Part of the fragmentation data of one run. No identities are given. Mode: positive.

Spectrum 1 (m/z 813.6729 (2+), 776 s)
INTENSE [over 33%]:
184.0730 / 146.9815
MODERATE [8 to 33%]:
86.0963 / 630.5404 / 608.5597
FAINT [up to 8%]:
754.5308 / 185.0766 / 95.0853

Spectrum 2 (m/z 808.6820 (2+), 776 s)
INTENSE [over 33%]:
184.0730
MODERATE [8 to 33%]:
185.0768 / 86.0963
FAINT [up to 8%]:
124.9993

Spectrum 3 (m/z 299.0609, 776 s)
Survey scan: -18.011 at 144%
INTENSE [over 33%]:
285.0273 / 283.0480 / 299.0618
MODERATE [8 to 33%]:
268.9963 / 91.0573
FAINT [up to 8%]:
162.1049 / 71.0851 / 59.0191

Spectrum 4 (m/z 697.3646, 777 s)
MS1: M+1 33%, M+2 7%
INTENSE [over 33%]:
95.0854 / 57.0700 / 81.0698 / 97.1010 / 85.1009 / 109.1010 / 83.0851 / 340.0022 / 71.0852 / 443.4287 / 376.8989 / 456.1407 / 123.1166

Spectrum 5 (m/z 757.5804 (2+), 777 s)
INTENSE [over 33%]:
616.5841 / 57.0700 / 71.0855
MODERATE [8 to 33%]:
85.1010 / 60.0436 / 95.0855 / 69.0699 / 184.0732 / 81.0699 / 83.0853 / 67.0541 / 97.1010
FAINT [up to 8%]:
109.1011 / 79.0541 / 59.0767 / 265.2519 / 135.1161 / 55.0543 / 93.0697 / 121.1012 / 58.0733 / 111.1166

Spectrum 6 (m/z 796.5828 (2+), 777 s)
INTENSE [over 33%]:
184.0730
FAINT [up to 8%]:
86.0962 / 655.5636 / 185.0764

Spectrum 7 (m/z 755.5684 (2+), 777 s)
INTENSE [over 33%]:
614.5787
MODERATE [8 to 33%]:
364.2832 / 81.0697 / 57.0700 / 95.0852 / 69.0698 / 71.0854 / 184.0733 / 67.0541 / 392.2893 / 93.0698 / 121.1010 / 109.1008 / 119.0853 / 83.0853 / 91.0539 / 97.1010 / 85.1011 / 55.0543
FAINT [up to 8%]:
79.0540 / 133.1010 / 107.0853

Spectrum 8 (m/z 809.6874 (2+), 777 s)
INTENSE [over 33%]:
184.0729
MODERATE [8 to 33%]:
86.0962
FAINT [up to 8%]:
185.0763

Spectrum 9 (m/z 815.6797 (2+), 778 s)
INTENSE [over 33%]:
184.0730
MODERATE [8 to 33%]:
146.9814 / 86.0962 / 632.5455
FAINT [up to 8%]:
610.5657 / 185.0761

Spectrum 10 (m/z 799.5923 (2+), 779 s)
INTENSE [over 33%]:
184.0729
MODERATE [8 to 33%]:
86.0962
FAINT [up to 8%]:
185.0764

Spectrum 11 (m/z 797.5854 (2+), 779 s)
INTENSE [over 33%]:
184.0730
FAINT [up to 8%]:
86.0962 / 185.0766

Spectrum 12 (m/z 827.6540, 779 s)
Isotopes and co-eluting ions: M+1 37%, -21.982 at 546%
INTENSE [over 33%]:
184.0729 / 146.9813
MODERATE [8 to 33%]:
86.0962 / 644.5870 / 622.6053
FAINT [up to 8%]:
768.5789 / 162.9555 / 125.0000 / 686.5732

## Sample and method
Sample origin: Homo sapiens
Instrument: Thermo Q Exactive Orbitrap
Time: 24 hours
Strain: A549
Genotype: wild type
Material: lung cancer cells
Method: reversed phase C18, positive mode
Sample: sample source: A549 cell line
Title: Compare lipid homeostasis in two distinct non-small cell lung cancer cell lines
